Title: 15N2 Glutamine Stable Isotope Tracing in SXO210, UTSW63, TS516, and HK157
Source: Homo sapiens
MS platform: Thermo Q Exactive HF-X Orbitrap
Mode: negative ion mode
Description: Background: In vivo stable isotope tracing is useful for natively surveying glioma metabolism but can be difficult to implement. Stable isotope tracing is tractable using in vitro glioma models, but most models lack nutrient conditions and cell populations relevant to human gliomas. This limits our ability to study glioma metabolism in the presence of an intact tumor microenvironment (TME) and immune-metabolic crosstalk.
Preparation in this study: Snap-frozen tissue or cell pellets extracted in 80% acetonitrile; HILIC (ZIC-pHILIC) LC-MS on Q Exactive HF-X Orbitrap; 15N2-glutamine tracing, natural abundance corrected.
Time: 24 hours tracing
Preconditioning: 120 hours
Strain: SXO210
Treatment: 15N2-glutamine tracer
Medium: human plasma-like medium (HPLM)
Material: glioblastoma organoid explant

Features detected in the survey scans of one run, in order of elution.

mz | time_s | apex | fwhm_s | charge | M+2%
722.489 | 81 | 2.2e5 | 15 | - | -
241.181 | 82 | 1.1e6 | 12 | 1 | -
197.154 | 82 | 1.1e6 | 14 | - | -
673.481 | 82 | 7.5e5 | 24 | - | -
726.545 | 82 | 7.2e5 | 26 | - | -
165.058 | 82 | 6.4e5 | 10 | - | -
135.974 | 82 | 4.3e5 | 26 | - | -
309.174 | 82 | 3.6e5 | 5 | - | -
498.321 | 82 | 3.3e5 | 12 | - | -
868.522 | 82 | 2.6e5 | 11 | - | -
284.223 | 82 | 2.5e5 | 14 | - | -
598.315 | 82 | 1.8e5 | 6 | - | -
743.542 | 83 | 7.5e5 | 19 | - | -
728.560 | 83 | 6.1e5 | 19 | 1 | -
213.015 | 83 | 4.2e5 | 9 | - | -
725.532 | 83 | 4.0e5 | 15 | - | -
140.035 | 83 | 3.8e5 | 8 | - | -
193.054 | 83 | 3.2e5 | 11 | - | -
285.186 | 83 | 2.9e5 | 17 | - | -
261.067 | 83 | 2.7e5 | 16 | - | -
746.562 | 83 | 2.4e5 | 8 | - | -
223.064 | 83 | 1.9e5 | 6 | - | -
333.207 | 83 | 1.8e5 | 9 | - | -
326.270 | 83 | 1.7e5 | 9 | - | -
251.059 | 83 | 1.6e5 | 8 | - | -
297.147 | 85 | 7.6e5 | 12 | - | -
283.191 | 85 | 2.8e5 | 14 | - | -
135.916 | 85 | 2.8e5 | 9 | - | -
152.035 | 85 | 2.6e5 | 8 | - | -
794.506 | 85 | 2.5e5 | 14 | - | -
241.108 | 85 | 2.2e5 | 10 | - | -
225.150 | 85 | 2.1e5 | 9 | - | -
283.176 | 86 | 5.8e5 | 20 | - | -
511.304 | 86 | 4.7e5 | 20 | - | -
227.165 | 86 | 3.6e5 | 15 | - | -
183.139 | 86 | 3.5e5 | 19 | - | -
272.231 | 86 | 2.8e5 | 10 | - | -
271.170 | 86 | 2.6e5 | 14 | - | -
273.134 | 87 | 3.6e5 | 15 | - | -
353.200 | 87 | 2.4e5 | 19 | - | -
